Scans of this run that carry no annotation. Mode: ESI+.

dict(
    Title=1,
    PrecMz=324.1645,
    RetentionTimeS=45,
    mz_array=np.array([210.0910,272.1368,292.1662,229.1567,269.1627,200.1519,183.1494,164.0923,301.1644,120.0793,130.0656,112.0872,201.0827,178.0912,110.0716,213.0880,195.0817,273.1419]),
    intensity_array=np.array([100.0,80.3,40.1,35.1,30.2,19.8,18.2,14.6,14.3,13.9,13.0,11.5,11.0,10.9,10.1,8.0,7.4,7.3])
)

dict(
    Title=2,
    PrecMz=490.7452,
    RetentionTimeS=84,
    mz_array=np.array([360.6871,361.1884,116.0701,110.0701,129.1010,361.6907,229.1545,244.1263,84.0437,84.0808,176.1189,303.1530,86.0952,226.1181,261.1261,488.2466,245.1282,341.1794]),
    intensity_array=np.array([100.0,40.2,14.6,13.8,9.9,7.9,4.6,4.0,3.8,3.5,3.2,3.0,2.9,2.7,2.7,2.6,2.5,2.4])
)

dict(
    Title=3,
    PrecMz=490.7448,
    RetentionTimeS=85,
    mz_array=np.array([360.6871,361.1881,116.0702,110.0710,361.6904,129.1017,244.1284,84.0801,176.1173,261.1236,245.1274,229.1539,488.2492,341.1836,217.1326,120.0802,303.1577]),
    intensity_array=np.array([100.0,41.8,12.6,10.6,10.0,8.8,5.1,3.7,3.3,3.3,3.1,2.8,2.6,2.5,2.4,2.2,2.0])
)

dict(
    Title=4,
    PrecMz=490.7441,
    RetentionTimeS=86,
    mz_array=np.array([360.6870,361.1884,116.0704,110.0703,361.6889,129.1014,244.1284,229.1552,341.1816,84.0801,84.0430,261.1198,245.1298,303.1569,176.1187,488.2462,217.1354]),
    intensity_array=np.array([100.0,39.9,12.9,9.7,9.3,9.1,3.4,3.4,3.1,2.9,2.6,2.6,2.6,2.4,2.2,2.2,2.0])
)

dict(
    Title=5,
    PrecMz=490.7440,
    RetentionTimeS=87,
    mz_array=np.array([360.6858,361.1876,116.0695,110.0703,129.1013,361.6895,244.1298,84.0801,261.1246,229.1521,245.1292,86.0952,303.1565,217.1308,488.2443,176.1172]),
    intensity_array=np.array([100.0,41.3,13.8,10.0,9.2,8.8,4.2,3.1,3.0,2.8,2.8,2.6,2.6,2.2,2.2,2.1])
)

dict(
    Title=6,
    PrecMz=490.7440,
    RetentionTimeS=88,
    mz_array=np.array([360.6869,361.1883,116.0704,110.0705,361.6880,129.1019,244.1273,84.0796,245.1299,488.2514,217.1341,261.1217,229.1539,176.1186,120.0795]),
    intensity_array=np.array([100.0,42.8,14.0,9.5,7.4,7.0,4.7,3.6,3.4,2.9,2.8,2.8,2.5,2.4,2.3])
)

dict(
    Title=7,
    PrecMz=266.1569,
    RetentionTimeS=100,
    mz_array=np.array([166.0858,120.0801,167.0888,221.1639,121.0833,110.0715,207.1226,266.1538,149.0589,148.0765,159.0781,107.0465,131.0511,108.0805,130.0499,257.1042,249.1561,192.1248]),
    intensity_array=np.array([100.0,75.4,12.4,12.1,10.5,5.8,4.9,4.1,3.7,3.1,3.1,2.9,2.9,2.8,2.7,2.7,2.6,2.3])
)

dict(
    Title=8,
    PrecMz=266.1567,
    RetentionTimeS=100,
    mz_array=np.array([166.0855,120.0800,219.1467,167.0914,86.0955,121.0827,266.1571,221.1577,249.1484,144.0820,84.0835,156.0774,103.0516]),
    intensity_array=np.array([100.0,57.1,11.0,9.2,5.9,5.8,4.3,4.0,3.2,3.0,2.9,2.9,2.7])
)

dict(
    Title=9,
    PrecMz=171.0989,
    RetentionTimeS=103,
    mz_array=np.array([171.0998,129.9901,150.0119,165.0660,84.9603,110.0953,98.0921,132.0646,97.0634,143.1248,86.0941,143.9947,101.0275,143.1663]),
    intensity_array=np.array([100.0,4.7,4.5,4.3,3.7,3.7,3.6,3.4,3.3,3.3,3.1,3.1,2.9,2.2])
)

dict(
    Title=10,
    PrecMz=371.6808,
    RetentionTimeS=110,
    mz_array=np.array([136.0759,320.1729,86.0968,252.1380,199.1786,157.1062,329.0216,91.0530,129.1013,275.1506,137.0768,119.0492,301.0332,292.1767,112.0843,117.0573,234.1241,110.0712]),
    intensity_array=np.array([100.0,13.3,13.0,11.4,10.7,9.7,8.8,8.2,7.8,7.6,7.3,6.2,6.2,5.3,5.3,5.2,5.0,4.8])
)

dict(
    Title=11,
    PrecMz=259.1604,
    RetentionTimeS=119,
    mz_array=np.array([259.1618,84.0788,129.0992,130.0838,147.1098,86.0934,213.1570,120.0789,155.0789,101.1043,85.0638,195.1458,102.0869,116.0672,86.0603,136.0682,169.1250,170.0561]),
    intensity_array=np.array([100.0,61.4,36.4,25.6,8.9,7.7,7.1,6.6,6.6,6.4,6.3,6.0,5.8,5.6,4.8,4.5,4.5,4.5])
)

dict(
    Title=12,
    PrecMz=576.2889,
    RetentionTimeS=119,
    mz_array=np.array([314.1635,576.2845,217.1161,110.0688,155.0900,266.1207,419.7144,245.1221,428.2081,331.1573,235.1143,120.0782,420.2134,468.2391,350.1985,315.1666,226.1132,213.1218]),
    intensity_array=np.array([100.0,54.4,49.1,42.6,36.9,36.0,30.6,30.2,29.2,27.7,27.2,26.8,20.5,18.9,18.3,15.9,14.7,13.7])
)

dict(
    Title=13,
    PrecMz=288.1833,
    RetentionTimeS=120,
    mz_array=np.array([86.0935,175.1023,171.1072,118.0826,288.1827,143.1136,129.0973,116.0663,87.0958,120.0763]),
    intensity_array=np.array([100.0,26.1,18.7,8.0,6.9,5.7,5.7,5.0,3.8,2.8])
)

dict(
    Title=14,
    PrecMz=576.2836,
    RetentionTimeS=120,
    mz_array=np.array([314.1614,576.2822,217.1138,266.1164,110.0675,419.7073,235.1118,155.0878,331.1519,245.1214,428.2010,363.1673,315.1664,468.2302,420.2106,120.0772,229.1483,249.0901]),
    intensity_array=np.array([100.0,61.4,35.1,29.7,29.2,28.0,22.9,22.0,21.6,21.1,20.9,20.8,19.0,16.1,15.0,13.6,9.9,8.0])
)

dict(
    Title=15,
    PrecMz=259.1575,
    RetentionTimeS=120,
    mz_array=np.array([259.1575,84.0769,129.0977,86.0921,130.0811,147.1087,136.0740,120.0790,186.1124,85.0627,130.0977,131.0859,101.1013,107.0461,116.0741,168.1380,157.1022,170.0533]),
    intensity_array=np.array([100.0,73.0,65.1,29.7,27.1,22.4,19.4,15.5,15.3,13.7,11.1,10.8,9.8,8.1,7.8,7.8,7.1,7.1])
)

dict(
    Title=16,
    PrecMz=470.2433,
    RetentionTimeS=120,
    mz_array=np.array([244.1220,181.1282,245.1252,147.0697,209.1208,153.1354,86.0931,245.1764,229.0928,452.2377,227.0767,110.0688,227.0991,129.0980,181.0930,468.2725,130.0441,229.1495]),
    intensity_array=np.array([100.0,24.3,12.6,11.2,10.4,7.8,6.3,5.9,5.2,4.8,4.3,4.0,3.9,3.1,3.1,2.9,2.8,2.3])
)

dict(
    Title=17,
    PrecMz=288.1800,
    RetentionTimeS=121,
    mz_array=np.array([86.0925,175.0998,171.1058,118.0809,288.1798,129.0961,143.1117,87.0959]),
    intensity_array=np.array([100.0,26.3,24.1,10.3,7.7,6.4,6.1,4.6])
)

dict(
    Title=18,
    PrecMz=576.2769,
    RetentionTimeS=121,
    mz_array=np.array([314.1584,576.2747,419.7021,217.1118,428.1958,266.1133,110.0665,245.1175,155.0861,331.1491,235.1096,315.1599,363.1626,420.2046,468.2278,120.0747,229.1446,288.1804]),
    intensity_array=np.array([100.0,48.1,33.2,29.5,26.2,22.2,19.7,19.1,17.9,17.1,16.0,15.1,14.7,14.0,13.0,12.5,12.3,11.7])
)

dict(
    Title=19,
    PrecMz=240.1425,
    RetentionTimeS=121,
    mz_array=np.array([86.0926,110.0663,166.0533,234.1148,235.1167,138.0605,217.1414,236.1126,178.1317,120.0770,144.0716,155.0588,229.1496,223.1524,166.0790,84.0399,84.0763,195.1537]),
    intensity_array=np.array([100.0,77.1,36.9,28.0,24.2,15.4,14.8,14.4,11.8,11.6,10.6,10.0,9.8,9.2,8.8,8.4,7.8,7.6])
)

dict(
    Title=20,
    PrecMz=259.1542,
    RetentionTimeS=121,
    mz_array=np.array([259.1547,84.0786,129.0993,120.0761,147.1043,86.0930,130.0797,156.0661,188.0648,136.0689,86.0624,120.0545,170.0524,244.1157,85.0644,201.1159,101.1014,219.1355]),
    intensity_array=np.array([100.0,53.6,38.0,26.2,23.5,22.5,22.5,15.7,13.3,12.7,12.2,10.8,10.5,10.0,8.6,7.6,7.3,7.3])
)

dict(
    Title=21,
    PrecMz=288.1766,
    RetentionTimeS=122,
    mz_array=np.array([86.0916,175.0985,171.1035,118.0799,288.1762,129.0947,87.0950,143.1101,176.1028]),
    intensity_array=np.array([100.0,25.0,22.9,8.3,7.7,6.9,5.5,5.2,2.1])
)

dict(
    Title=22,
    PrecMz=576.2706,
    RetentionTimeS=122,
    mz_array=np.array([314.1548,576.2690,217.1078,419.6970,266.1106,110.0648,229.1437,245.1156,331.1435,155.0835,288.1752,428.1899,468.2236,235.1068,315.1571,363.1565,120.0399,420.1969]),
    intensity_array=np.array([100.0,57.3,36.7,32.4,29.1,28.2,24.9,21.6,21.0,20.8,20.7,20.3,18.2,17.9,17.3,16.7,15.8,15.1])
)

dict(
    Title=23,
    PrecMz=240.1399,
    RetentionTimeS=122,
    mz_array=np.array([86.0908,110.0643,166.0527,234.1048,223.1393,235.1013,178.1218,178.1063,225.1156,156.0682,167.0466,190.1268,177.0586,229.1592,170.0584,175.0849,217.1039,82.0515]),
    intensity_array=np.array([100.0,45.6,19.8,18.9,12.6,11.9,9.3,8.9,8.7,6.9,6.8,6.5,5.4,5.4,5.0,5.0,4.9,4.7])
)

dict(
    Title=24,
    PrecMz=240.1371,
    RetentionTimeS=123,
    mz_array=np.array([86.0904,110.0646,166.0516,223.1386,234.1088,217.1378,178.1181,144.0690,225.1115,83.0568,197.1126,235.1021,95.0534,176.0710,229.1383,116.0589,87.0514,105.0336]),
    intensity_array=np.array([100.0,70.5,35.2,19.8,14.1,12.0,11.8,10.2,9.2,8.1,7.9,7.9,6.1,5.0,5.0,4.7,4.5,4.5])
)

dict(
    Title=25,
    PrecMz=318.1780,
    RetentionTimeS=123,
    mz_array=np.array([173.1159,86.0888,201.1092,159.0992,199.1659,174.1195,130.0546,231.1525,120.0703,136.0660,187.0956,118.0777,116.0565,87.0485,202.1142,227.1591,286.1438,129.0920]),
    intensity_array=np.array([100.0,36.9,29.4,19.9,10.4,9.0,6.6,6.1,6.0,5.0,4.5,4.2,4.0,3.6,3.5,3.5,3.5,3.1])
)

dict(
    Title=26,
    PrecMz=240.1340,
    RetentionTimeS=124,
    mz_array=np.array([86.0897,110.0628,166.0469,178.1238,217.1377,235.1007,116.0600,223.1442,197.1126,234.1052,167.1077,166.0701,160.1000,207.1073,167.0467,144.9860,229.1315,162.0886]),
    intensity_array=np.array([100.0,86.0,42.1,20.0,18.3,15.3,13.0,12.8,11.3,11.3,9.9,9.5,8.9,8.9,8.2,7.2,7.0,6.8])
)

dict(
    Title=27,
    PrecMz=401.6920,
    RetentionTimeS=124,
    mz_array=np.array([244.1074,84.0734,136.0616,147.0652,299.1843,396.2269,129.0910,130.0375,227.0806,245.1125,86.0881,143.1066,181.1183,261.1028,372.1892,281.1741,233.1117,155.1017]),
    intensity_array=np.array([100.0,43.4,24.0,20.5,18.6,15.3,15.0,14.1,13.7,10.9,10.5,9.3,8.6,8.3,6.9,6.8,6.7,5.8])
)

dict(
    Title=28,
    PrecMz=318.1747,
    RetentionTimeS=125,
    mz_array=np.array([173.1136,86.0890,201.1042,174.1173,129.0923,130.0544,199.1619,136.0625,120.0706,231.1470,87.0469,116.0593,84.0721,244.1078,101.0659,142.0742,211.0833,183.1395]),
    intensity_array=np.array([100.0,47.1,27.3,8.2,6.1,6.0,5.7,5.0,4.9,4.7,4.4,4.2,3.7,3.7,3.6,3.2,3.0,2.9])
)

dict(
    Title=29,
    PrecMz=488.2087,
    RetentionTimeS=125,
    mz_array=np.array([488.2087,245.1076,341.1533,244.1079,120.0697,217.1134,147.0631,342.1548,86.0867,130.0410,130.0543,246.1105,155.0807,343.1547,216.1055,218.1213,339.1634,245.1657]),
    intensity_array=np.array([100.0,92.9,81.2,69.3,61.1,39.9,34.0,24.7,13.5,12.5,11.5,10.7,9.6,9.1,8.3,8.1,7.8,7.7])
)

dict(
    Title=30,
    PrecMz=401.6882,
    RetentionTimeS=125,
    mz_array=np.array([244.1048,84.0723,147.0632,136.0625,129.0894,299.1794,227.0820,130.0374,245.1097,261.1007,396.2215,181.1164,183.1316,233.1027,266.1448,372.1927,226.0999,143.1056]),
    intensity_array=np.array([100.0,33.1,28.2,21.5,20.8,17.7,13.3,12.2,11.8,10.5,10.3,9.9,8.1,7.7,6.8,6.7,5.9,5.8])
)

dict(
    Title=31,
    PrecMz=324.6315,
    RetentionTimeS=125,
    mz_array=np.array([116.0583,185.1468,86.0876,213.1386,183.1325,211.1226,302.1224,130.0512,159.0760,138.0413,84.0717,188.0524,276.1080,129.0880,257.1191,212.1201,293.1363,244.1366]),
    intensity_array=np.array([100.0,86.2,65.3,45.9,42.1,34.3,28.0,20.0,19.4,19.1,16.0,15.5,13.3,8.9,8.3,7.9,7.7,7.5])
)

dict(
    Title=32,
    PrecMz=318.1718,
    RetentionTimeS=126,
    mz_array=np.array([173.1121,86.0875,201.1029,84.0736,174.1149,116.0594,202.1047,136.0611,120.0688,244.1474,231.1457,128.0936,130.0524,129.0873,118.0723,199.1650,253.1458,84.0315]),
    intensity_array=np.array([100.0,39.9,32.3,10.5,9.3,7.3,7.3,6.3,5.6,5.4,5.3,5.1,5.0,4.9,4.2,3.9,3.6,3.4])
)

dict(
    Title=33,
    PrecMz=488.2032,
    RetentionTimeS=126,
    mz_array=np.array([488.2046,245.1046,341.1490,244.1051,217.1128,120.0682,342.1519,147.0607,216.1019,86.0870,246.1111,406.1861,110.0615,198.0944,218.1152,130.0360,104.0407,357.1696]),
    intensity_array=np.array([100.0,92.2,86.6,77.9,60.1,58.0,31.0,25.7,17.4,16.9,13.8,10.5,10.4,8.7,8.4,7.5,7.4,7.3])
)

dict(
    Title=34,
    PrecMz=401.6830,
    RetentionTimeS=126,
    mz_array=np.array([244.1035,84.0710,136.0609,147.0605,299.1740,129.0881,227.0786,245.1071,396.2140,130.0362,261.0948,115.0744,181.1134,183.1272,233.1031,101.0965,281.1660,101.0593]),
    intensity_array=np.array([100.0,52.1,38.9,32.4,27.4,24.5,20.7,14.1,13.6,13.4,10.2,9.6,9.5,8.6,8.6,8.3,7.1,7.0])
)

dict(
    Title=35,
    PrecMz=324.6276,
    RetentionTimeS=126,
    mz_array=np.array([116.0579,185.1452,86.0866,302.1168,213.1371,211.1213,183.1297,159.0752,129.0882,138.0383,130.0522,293.1328,84.0713,188.0487,229.1289,276.1098,271.1101,257.1173]),
    intensity_array=np.array([100.0,79.2,66.4,40.7,40.5,38.3,34.1,20.1,18.2,16.9,16.6,14.8,13.3,12.3,11.4,10.4,9.8,9.2])
)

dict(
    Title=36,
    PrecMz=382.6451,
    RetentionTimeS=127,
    mz_array=np.array([286.1451,363.1388,110.0592,315.1193,266.0959,197.1072,155.0751,183.1288,217.0958,101.0602,84.0350,244.1400,86.0866,259.1074,296.1291,211.1213,169.1144,199.0853]),
    intensity_array=np.array([100.0,81.8,79.2,41.6,34.6,34.3,34.1,29.7,29.2,28.7,27.9,27.8,25.2,19.3,19.1,19.0,15.4,12.6])
)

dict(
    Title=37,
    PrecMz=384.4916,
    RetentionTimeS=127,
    mz_array=np.array([286.1428,363.1344,110.0579,315.1154,217.0928,197.1052,266.0933,183.1274,155.0737,259.1051,296.1259,86.0858,101.0585,84.0340,211.1188,244.1373,169.1135,314.1344]),
    intensity_array=np.array([100.0,76.1,56.3,47.1,37.8,36.7,31.9,27.1,25.8,23.3,23.2,23.1,22.9,20.6,19.5,19.2,14.7,14.6])
)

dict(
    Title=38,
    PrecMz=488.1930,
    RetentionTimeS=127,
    mz_array=np.array([488.1936,244.1004,341.1401,245.0985,120.0658,217.1068,147.0585,342.1440,218.1098,86.0850,216.0978,246.1030,406.1901,130.0338,212.1045,116.0561,357.1584,234.1076]),
    intensity_array=np.array([100.0,90.2,74.0,71.5,50.9,46.8,27.6,22.4,13.6,13.5,13.4,12.0,10.7,10.5,9.4,8.7,7.7,7.2])
)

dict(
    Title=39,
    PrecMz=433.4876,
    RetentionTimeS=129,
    mz_array=np.array([388.1143,217.0878,110.0551,221.0722,314.1255,86.0839,285.0610,296.1190,389.1146,84.0323,413.1001,374.1187,310.0991,101.0564,199.0796,349.1115,183.1242,319.7852]),
    intensity_array=np.array([100.0,38.9,30.9,22.7,20.1,19.4,18.5,15.5,14.0,13.8,13.1,12.4,12.2,12.1,10.2,9.6,9.6,9.5])
)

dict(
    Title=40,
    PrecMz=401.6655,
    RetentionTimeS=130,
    mz_array=np.array([244.0922,84.0676,147.0539,299.1623,136.0550,129.0823,227.0681,396.2007,130.0294,245.0954,261.0840,181.1056,233.0924,338.7956,281.1545,183.1207,282.1390,155.0945]),
    intensity_array=np.array([100.0,35.9,29.4,23.7,23.2,15.1,14.0,11.6,11.6,10.8,9.4,7.6,7.2,7.0,6.7,6.7,4.9,4.8])
)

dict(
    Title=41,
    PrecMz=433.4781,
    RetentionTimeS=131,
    mz_array=np.array([388.1050,217.0829,110.0528,221.0671,314.1186,84.0302,285.0568,86.0822,296.1121,101.0537,374.1084,193.0763,389.1061,413.0928,310.0918,349.1052,165.0501,176.0535]),
    intensity_array=np.array([100.0,47.5,35.5,28.6,19.3,19.0,18.4,16.6,16.2,15.7,14.4,13.6,12.8,12.3,11.5,11.0,9.6,9.3])
)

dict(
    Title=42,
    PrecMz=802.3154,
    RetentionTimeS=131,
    mz_array=np.array([802.3157,244.0895,147.0520,233.0905,129.0809,84.0668,504.1624,245.0918,261.0806,299.1596,281.1512,407.1281,181.1044,136.0528,227.0636,182.0996,559.2348,183.1197]),
    intensity_array=np.array([100.0,45.6,9.0,8.0,6.6,6.2,5.6,5.5,5.0,4.4,4.1,3.8,3.5,3.0,2.9,2.5,2.4,2.4])
)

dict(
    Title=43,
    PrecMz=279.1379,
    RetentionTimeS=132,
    mz_array=np.array([116.0500,129.0790,84.0657,86.0811,230.1094,256.1212,84.0289,212.1011,117.0532,185.1332,130.0837,231.1129,208.1218,183.1170,210.1232,199.1167,197.1310,270.1328]),
    intensity_array=np.array([100.0,65.9,38.8,29.4,27.1,10.5,6.8,6.1,5.8,5.5,5.0,5.0,4.9,4.9,4.7,3.5,3.4,3.1])
)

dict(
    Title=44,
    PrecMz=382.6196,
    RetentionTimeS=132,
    mz_array=np.array([244.1233,167.0526,196.0267,195.0421,110.0514,259.0295,84.0295,217.0930,363.1150,147.0869,102.0364,84.0658,185.0600,129.0794,342.1227,155.0651,266.0791,277.0380]),
    intensity_array=np.array([100.0,44.8,31.4,27.4,26.8,23.2,21.7,21.7,18.5,14.9,14.8,14.7,11.5,11.4,11.2,10.8,10.7,10.0])
)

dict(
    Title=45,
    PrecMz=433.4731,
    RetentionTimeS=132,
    mz_array=np.array([388.1025,217.0805,110.0514,86.0811,221.0652,296.1088,314.1158,84.0293,101.0534,285.0532,389.1046,310.0888,413.0889,374.1054,349.1015,165.0477,193.0751,183.1173]),
    intensity_array=np.array([100.0,40.2,31.0,27.9,25.0,22.8,19.0,18.5,17.5,16.0,14.2,13.9,13.7,11.0,9.5,9.3,9.2,8.7])
)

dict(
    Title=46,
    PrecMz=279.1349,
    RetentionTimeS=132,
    mz_array=np.array([116.0488,129.0782,230.1074,84.0646,86.0802,256.1182,208.1208,84.0289,212.1004,185.1316,270.1320,197.1286,117.0515,183.1170,130.0810,120.0575,210.1216,231.1104]),
    intensity_array=np.array([100.0,38.8,32.0,24.0,17.6,9.4,5.3,5.0,4.5,4.5,4.4,4.2,3.9,3.4,3.0,2.9,2.7,2.6])
)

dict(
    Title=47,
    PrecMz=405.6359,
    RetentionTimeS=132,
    mz_array=np.array([136.0500,244.0841,129.0785,181.0633,147.0493,137.0535,147.0165,119.0270,91.0369,120.0582,391.1271,292.0748,84.0648,84.0280,130.0256,245.0862,227.0624,86.0804]),
    intensity_array=np.array([100.0,37.4,12.3,11.0,10.9,10.6,10.1,9.4,8.1,8.0,6.8,6.2,5.2,5.0,4.8,4.8,4.5,4.0])
)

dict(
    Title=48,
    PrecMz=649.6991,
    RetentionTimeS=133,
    mz_array=np.array([314.1131,649.6991,217.0778,221.0629,493.1464,285.0494,315.1159,541.6652,413.0834,235.0758,349.0952,363.1110,193.0725,110.0509,388.0951,542.1646,266.0742,166.0312]),
    intensity_array=np.array([100.0,85.7,37.5,24.4,22.1,19.0,16.7,14.7,11.9,11.7,9.3,9.2,7.4,7.3,7.3,6.9,6.7,6.5])
)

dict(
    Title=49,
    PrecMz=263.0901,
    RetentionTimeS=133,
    mz_array=np.array([120.0582,116.0489,263.0906,121.0603,103.0349,86.0793,110.0494,117.0502,135.0661,147.0820]),
    intensity_array=np.array([100.0,75.6,25.1,11.3,5.5,4.8,3.2,2.9,2.4,2.2])
)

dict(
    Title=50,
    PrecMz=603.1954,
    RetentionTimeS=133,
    mz_array=np.array([603.1954,244.0813,147.0468,136.0482,407.1130,197.0901,169.1003,233.0828,504.1450,245.0828,130.0238,227.0584,360.1206,261.0733,408.1154,98.0407,505.1471,457.1531]),
    intensity_array=np.array([100.0,67.1,18.7,10.5,10.5,10.1,9.2,8.4,6.0,5.9,5.6,4.2,4.0,2.5,2.2,2.0,1.6,1.5])
)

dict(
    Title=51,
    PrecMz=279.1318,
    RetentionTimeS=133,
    mz_array=np.array([116.0478,129.0768,84.0642,86.0796,230.1034,84.0275,256.1128,120.0556,212.0998,165.0742,270.1264,210.1215,101.0870,117.0479,208.1176,110.0492,261.0991,147.0834]),
    intensity_array=np.array([100.0,73.4,44.2,39.7,31.0,12.0,10.9,7.4,6.6,6.4,6.4,5.0,4.6,4.5,4.1,3.9,3.7,3.6])
)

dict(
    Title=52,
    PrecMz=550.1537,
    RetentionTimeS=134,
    mz_array=np.array([532.1469,110.0492,550.1553,533.1492,234.0630,227.0688,137.0434,165.0334,86.0792,193.0231,201.0836,173.0944,443.1154,347.1241,314.1447,147.0474,235.0667,130.0243]),
    intensity_array=np.array([100.0,55.3,48.9,28.0,20.0,19.1,17.9,16.6,14.8,13.0,11.3,10.4,7.9,7.5,7.2,5.9,4.3,4.3])
)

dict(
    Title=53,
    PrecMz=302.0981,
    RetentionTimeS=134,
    mz_array=np.array([197.0876,244.0778,136.0470,159.0587,84.0272,130.0231,287.0779,233.0811,169.0981,132.0524,261.0689,227.0555,144.0509,205.0567,215.0847,147.0467,101.0486,116.0453]),
    intensity_array=np.array([100.0,97.3,86.8,80.6,74.1,52.6,42.0,39.3,36.3,32.3,30.3,29.3,26.7,23.6,17.2,16.1,15.1,13.8])
)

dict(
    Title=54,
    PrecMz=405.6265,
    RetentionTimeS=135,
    mz_array=np.array([136.0469,244.0779,120.0555,129.0750,233.1174,86.0784,84.0636,91.0348,147.0135,181.0597,119.0235,147.0458,84.0266,110.0480,137.0505,391.1176,261.1053,134.0432]),
    intensity_array=np.array([100.0,35.6,23.7,19.9,19.8,14.4,14.2,12.6,12.4,11.9,10.6,10.4,8.3,7.4,7.1,6.4,6.2,5.6])
)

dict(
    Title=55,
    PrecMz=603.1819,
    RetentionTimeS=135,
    mz_array=np.array([603.1822,244.0757,147.0438,407.1041,136.0454,169.0963,197.0852,245.0790,233.0775,504.1360,130.0210,227.0534,360.1147,261.0663,408.1069,505.1389,98.0383,457.1458]),
    intensity_array=np.array([100.0,72.9,17.1,11.0,10.8,10.4,9.4,8.6,7.0,6.4,5.9,5.3,5.0,2.8,2.0,1.7,1.7,1.5])
)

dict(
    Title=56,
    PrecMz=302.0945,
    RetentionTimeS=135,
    mz_array=np.array([136.0455,244.0769,197.0860,84.0257,130.0206,159.0565,86.0768,227.0526,233.0766,169.0965,261.0681,147.0448,287.0760,132.0514,215.0807,115.0615,110.0464,98.0389]),
    intensity_array=np.array([100.0,87.6,79.6,58.6,58.4,40.0,34.9,34.4,32.6,29.8,27.1,20.6,18.9,17.7,17.2,16.1,15.4,12.8])
)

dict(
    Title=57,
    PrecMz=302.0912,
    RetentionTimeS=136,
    mz_array=np.array([86.0760,197.0830,244.0738,136.0444,84.0250,130.0205,183.0705,84.0608,187.0647,116.0428,169.0952,127.0938,129.0720,261.0627,233.0741,141.0691,110.0456,227.0579]),
    intensity_array=np.array([100.0,39.6,36.9,32.9,32.0,31.6,30.4,28.3,23.4,23.0,19.3,18.9,17.6,17.1,14.8,13.5,13.2,12.5])
)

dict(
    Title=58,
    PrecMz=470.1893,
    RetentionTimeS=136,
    mz_array=np.array([470.1893,357.1314,183.1066,211.0956,147.0421,86.0760,302.1018,339.1609,169.0940,324.1549,130.0198,260.1005,155.0454,197.0830,127.0571,367.1496,359.1112,358.1340]),
    intensity_array=np.array([100.0,47.1,29.0,28.4,26.5,25.4,21.4,15.8,15.2,12.1,11.9,11.8,11.4,10.5,9.1,8.6,7.4,6.8])
)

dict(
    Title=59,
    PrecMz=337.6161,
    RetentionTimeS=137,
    mz_array=np.array([116.0422,84.0598,136.0425,299.1357,129.0702,244.0698,143.0824,120.0512,110.0445,261.0595,233.0728,181.0896,244.1077,86.0742,281.1290,282.1160,117.0436,183.1047]),
    intensity_array=np.array([100.0,39.2,38.3,31.6,30.0,23.6,17.2,13.9,10.6,10.0,9.4,9.4,8.8,8.7,7.1,6.7,6.0,5.5])
)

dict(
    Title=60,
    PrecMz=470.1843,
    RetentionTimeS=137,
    mz_array=np.array([470.1841,357.1275,211.0931,86.0756,183.1046,147.0409,324.1485,302.0984,169.0915,260.1001,339.1567,110.0449,129.0715,367.1473,244.0697,130.0183,84.0608,468.1678]),
    intensity_array=np.array([100.0,44.7,34.0,31.5,30.4,26.2,16.2,14.3,14.3,11.9,10.7,9.3,8.8,8.8,8.5,8.3,8.0,7.9])
)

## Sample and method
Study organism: Escherichia coli
MS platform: maXis 4G
Medium: tryptic soy broth
Extract: solid-phase extraction, methanol eluate
Material: culture supernatant
Study: AMG Bloom Attack
Keywords: bacteria, cultures, bloom
